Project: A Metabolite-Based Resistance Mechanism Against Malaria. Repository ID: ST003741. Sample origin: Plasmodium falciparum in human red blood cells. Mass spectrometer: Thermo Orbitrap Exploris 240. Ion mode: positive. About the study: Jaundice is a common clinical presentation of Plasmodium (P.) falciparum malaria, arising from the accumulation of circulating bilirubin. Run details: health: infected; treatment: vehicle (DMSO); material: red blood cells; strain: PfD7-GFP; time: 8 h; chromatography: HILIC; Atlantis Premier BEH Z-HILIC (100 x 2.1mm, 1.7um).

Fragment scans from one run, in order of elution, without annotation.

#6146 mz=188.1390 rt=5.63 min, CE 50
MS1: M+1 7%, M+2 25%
mz           Abund
-------------------------
57.247       856
58.823       827
61.600       946
97.573       930
116.511      876
123.704      917
126.369      851
139.887      947
143.700      999

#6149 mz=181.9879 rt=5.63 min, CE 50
mz           Abund
-------------------------
49.535       359
53.832       438
55.945       376
70.128       389
75.525       370
96.972       999

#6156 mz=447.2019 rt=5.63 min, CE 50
mz           Abund
-------------------------
62.984       486
86.096       933
158.027      579
173.889      451
196.094      619
226.112      999
406.308      570

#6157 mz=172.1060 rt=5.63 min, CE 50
mz           Abund
-------------------------
58.065       512
67.054       654
109.101      328
126.101      999

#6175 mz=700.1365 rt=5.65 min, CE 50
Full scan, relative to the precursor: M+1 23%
mz           Abund
-------------------------
137.810      999
289.734      927

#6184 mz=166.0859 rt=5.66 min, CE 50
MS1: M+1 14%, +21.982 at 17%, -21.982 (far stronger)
mz           Abund
-------------------------
51.928       76
103.054      96
120.081      999
166.083      508

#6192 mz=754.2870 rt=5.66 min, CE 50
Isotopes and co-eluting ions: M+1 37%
mz           Abund
-------------------------
233.937      255
234.251      211
497.141      432
498.147      312
557.161      506
616.175      999

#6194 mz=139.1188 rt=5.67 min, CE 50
mz           Abund
-------------------------
47.053       82
74.087       131
92.110       999
139.120      54

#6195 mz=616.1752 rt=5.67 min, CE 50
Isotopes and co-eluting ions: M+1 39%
mz           Abund
-------------------------
467.097      24
468.102      67
469.109      22
471.125      18
481.109      28
482.119      94
483.126      148
484.131      25
496.135      50
497.142      513
498.149      879
557.162      797
616.175      999

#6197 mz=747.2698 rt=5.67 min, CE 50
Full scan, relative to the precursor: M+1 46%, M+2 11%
mz           Abund
-------------------------
127.043      45
138.004      48
179.917      47
483.128      147
497.143      461
498.148      743
557.161      864
616.175      999
743.106      46

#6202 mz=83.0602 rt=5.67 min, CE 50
mz           Abund
-------------------------
42.034       999
83.060       160

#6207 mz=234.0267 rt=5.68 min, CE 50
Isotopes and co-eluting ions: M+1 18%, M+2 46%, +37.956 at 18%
mz           Abund
-------------------------
50.245       781
182.234      999

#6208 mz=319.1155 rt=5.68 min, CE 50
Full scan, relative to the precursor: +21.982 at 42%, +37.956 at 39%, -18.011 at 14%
mz           Abund
-------------------------
74.373       999
77.651       821
82.322       808
98.545       784
98.648       875
100.539      881
310.002      951

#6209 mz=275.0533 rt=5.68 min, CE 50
mz           Abund
-------------------------
64.485       736
72.536       691
72.942       761
83.063       775
89.586       736
89.751       817
96.164       999
122.036      774
172.232      819

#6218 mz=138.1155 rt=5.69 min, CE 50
mz           Abund
-------------------------
55.004       120
73.083       124
91.107       999
91.113       197
92.110       577
135.004      107

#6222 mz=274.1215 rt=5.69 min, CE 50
mz           Abund
-------------------------
57.037       872
65.073       816
91.870       873
92.096       885
92.939       903
139.033      862
144.090      824
167.197      828
193.123      920
218.019      838
232.987      908
236.998      999
272.090      929
272.185      803

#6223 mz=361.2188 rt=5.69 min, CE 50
mz           Abund
-------------------------
65.305       717
83.312       719
84.044       999
347.728      653

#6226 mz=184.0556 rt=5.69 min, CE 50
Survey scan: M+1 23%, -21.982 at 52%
mz           Abund
-------------------------
110.342      999

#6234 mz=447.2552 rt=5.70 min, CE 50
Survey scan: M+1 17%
mz           Abund
-------------------------
51.947       755
175.054      939
283.337      999
318.360      878
356.013      889

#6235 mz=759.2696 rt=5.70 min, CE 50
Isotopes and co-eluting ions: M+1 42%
mz           Abund
-------------------------
85.032       45
110.106      62
192.787      50
483.126      95
497.142      450
498.150      660
552.102      52
557.162      849
602.459      52
616.174      999

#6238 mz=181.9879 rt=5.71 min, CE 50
mz           Abund
-------------------------
55.945       766
96.972       999
147.088      584

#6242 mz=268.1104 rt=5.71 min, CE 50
mz           Abund
-------------------------
59.984       180
94.908       185
136.061      999
203.867      181

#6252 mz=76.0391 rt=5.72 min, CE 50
mz           Abund
-------------------------
51.963       338
76.039       999

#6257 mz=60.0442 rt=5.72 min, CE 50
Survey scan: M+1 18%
mz           Abund
-------------------------
42.034       16
43.018       345
60.044       999

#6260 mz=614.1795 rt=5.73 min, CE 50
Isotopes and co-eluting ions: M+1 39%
mz           Abund
-------------------------
103.141      204
208.061      169
481.131      277
495.147      531
496.157      927
553.087      188
555.166      999
614.181      758

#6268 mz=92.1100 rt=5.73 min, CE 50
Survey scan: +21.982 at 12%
mz           Abund
-------------------------
44.049       298
47.053       634
74.087       637
92.110       999

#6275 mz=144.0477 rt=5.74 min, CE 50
mz           Abund
-------------------------
58.065       999
72.081       68
84.081       731
102.055      107

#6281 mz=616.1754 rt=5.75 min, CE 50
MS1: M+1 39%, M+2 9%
mz           Abund
-------------------------
467.096      18
468.100      63
471.126      23
481.112      41
482.117      96
483.125      189
496.134      51
497.142      558
498.056      26
498.150      738
516.323      17
557.163      718
557.275      19
616.176      999

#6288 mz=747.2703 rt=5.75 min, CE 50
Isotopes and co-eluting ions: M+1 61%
mz           Abund
-------------------------
151.093      400
213.879      426
262.159      519
380.663      490
387.667      469
497.140      637
557.165      895
584.462      479
602.400      475
616.176      999
712.130      450

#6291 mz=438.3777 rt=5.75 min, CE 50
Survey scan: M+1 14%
mz           Abund
-------------------------
56.828       872
59.991       999
70.194       873
72.495       915
75.342       876
117.848      826
130.641      777
185.252      803

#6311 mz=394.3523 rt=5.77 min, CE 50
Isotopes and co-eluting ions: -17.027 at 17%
mz           Abund
-------------------------
53.187       807
58.108       929
91.884       982
111.206      810
123.411      999
124.872      868
127.492      864
145.622      897
174.670      946
216.707      977

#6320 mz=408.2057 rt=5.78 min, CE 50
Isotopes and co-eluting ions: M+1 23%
mz           Abund
-------------------------
66.477       592
68.731       676
69.157       571
96.945       600
122.071      999
156.206      592

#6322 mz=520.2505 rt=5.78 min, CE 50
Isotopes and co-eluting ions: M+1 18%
mz           Abund
-------------------------
55.212       594
84.045       999
97.270       620
157.909      682
340.435      620
431.468      682

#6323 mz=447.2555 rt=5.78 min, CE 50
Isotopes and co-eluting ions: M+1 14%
mz           Abund
-------------------------
63.793       808
65.499       911
72.224       907
169.620      999
191.597      857
370.694      952

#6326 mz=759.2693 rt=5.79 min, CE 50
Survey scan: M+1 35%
mz           Abund
-------------------------
292.098      106
483.122      152
497.145      245
498.148      544
557.162      593
616.179      999

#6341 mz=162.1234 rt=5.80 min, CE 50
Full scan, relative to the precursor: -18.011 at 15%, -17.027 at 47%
mz           Abund
-------------------------
49.055       899
70.569       883
79.296       892
99.297       999
118.268      911
136.196      906

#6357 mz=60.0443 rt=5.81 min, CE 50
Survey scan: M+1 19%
mz           Abund
-------------------------
42.034       21
43.018       363
60.044       999

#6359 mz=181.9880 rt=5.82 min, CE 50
mz           Abund
-------------------------
49.413       875
51.422       916
53.637       978
73.803       999
107.828      964
135.514      879
140.052      950
162.684      910

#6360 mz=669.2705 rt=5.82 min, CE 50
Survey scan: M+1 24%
mz           Abund
-------------------------
90.027       647
97.865       659
141.036      695
181.163      713
232.224      710
354.118      999
440.683      716

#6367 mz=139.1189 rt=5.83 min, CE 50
mz           Abund
-------------------------
47.053       76
74.087       131
92.110       999
121.039      79

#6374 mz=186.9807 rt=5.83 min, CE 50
mz           Abund
-------------------------
50.916       549
57.036       516
63.086       502
119.976      999

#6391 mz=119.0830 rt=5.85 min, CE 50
mz           Abund
-------------------------
58.065       334
59.068       496
59.073       715
60.076       999

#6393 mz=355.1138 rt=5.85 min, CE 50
mz           Abund
-------------------------
66.458       999
70.051       799
78.663       788
94.493       822
132.182      926
182.665      960
344.809      847

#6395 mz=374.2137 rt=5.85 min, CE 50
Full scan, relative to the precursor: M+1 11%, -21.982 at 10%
mz           Abund
-------------------------
50.383       341
57.819       342
58.557       354
59.060       999
78.229       370
79.544       364
88.418       364
159.640      356
223.081      512
270.496      362

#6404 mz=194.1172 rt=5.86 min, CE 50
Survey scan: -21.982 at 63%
mz           Abund
-------------------------
58.065       353
104.848      124
107.049      211
135.044      999
194.118      558

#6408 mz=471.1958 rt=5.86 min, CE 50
mz           Abund
-------------------------
59.845       719
117.805      804
155.238      665
156.042      999
193.011      704
208.271      683
347.938      796

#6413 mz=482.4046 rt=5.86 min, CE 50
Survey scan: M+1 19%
mz           Abund
-------------------------
82.767       929
100.352      749
112.801      735
175.311      759
184.176      842
221.733      747
290.291      999
477.533      860

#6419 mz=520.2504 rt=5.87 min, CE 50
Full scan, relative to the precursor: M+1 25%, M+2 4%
mz           Abund
-------------------------
84.045       999
119.145      300
311.069      317
439.324      370
497.490      341

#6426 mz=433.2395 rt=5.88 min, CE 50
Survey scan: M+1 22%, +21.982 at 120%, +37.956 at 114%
mz           Abund
-------------------------
99.540       937
101.054      746
101.388      810
117.650      700
129.733      999
228.428      930
235.473      948
262.829      773
356.391      785

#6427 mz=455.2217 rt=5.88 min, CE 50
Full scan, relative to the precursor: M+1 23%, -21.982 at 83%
mz           Abund
-------------------------
77.879       155
86.950       121
107.104      115
140.068      999
146.096      132
165.942      111
213.164      109
407.064      108

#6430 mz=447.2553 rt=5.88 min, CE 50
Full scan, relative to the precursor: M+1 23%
mz           Abund
-------------------------
55.211       999
57.458       902
60.365       916
79.392       811
145.567      876
288.471      920

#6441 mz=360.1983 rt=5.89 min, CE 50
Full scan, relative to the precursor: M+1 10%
mz           Abund
-------------------------
58.065       603
77.064       574
84.045       753
91.054       999
127.900      473
218.822      560

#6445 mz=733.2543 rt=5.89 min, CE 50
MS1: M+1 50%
mz           Abund
-------------------------
212.857      73
497.143      250
498.150      418
557.162      716
616.177      999

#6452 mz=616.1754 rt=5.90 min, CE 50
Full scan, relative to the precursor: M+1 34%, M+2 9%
mz           Abund
-------------------------
468.102      37
482.117      80
483.123      140
484.128      27
496.133      41
497.141      428
498.150      750
498.221      20
557.163      734
616.176      999

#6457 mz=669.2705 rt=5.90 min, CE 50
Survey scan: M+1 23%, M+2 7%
mz           Abund
-------------------------
80.957       999
115.749      920
158.764      994
234.183      944

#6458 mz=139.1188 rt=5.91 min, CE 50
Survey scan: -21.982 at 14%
mz           Abund
-------------------------
47.053       159
74.087       152
92.110       999
121.040      164

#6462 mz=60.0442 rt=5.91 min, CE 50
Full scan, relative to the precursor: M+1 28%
mz           Abund
-------------------------
42.034       29
43.018       390
60.044       999

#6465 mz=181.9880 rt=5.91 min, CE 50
mz           Abund
-------------------------
43.312       765
43.989       813
57.426       741
73.574       671
78.116       770
85.021       645
96.394       741
96.972       999

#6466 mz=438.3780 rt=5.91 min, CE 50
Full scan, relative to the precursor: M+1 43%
mz           Abund
-------------------------
55.348       656
63.370       623
89.060       999
94.826       696
96.394       631
125.270      616
128.618      667

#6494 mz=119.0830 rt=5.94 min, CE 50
mz           Abund
-------------------------
58.065       363
59.069       421
59.073       692
60.076       999
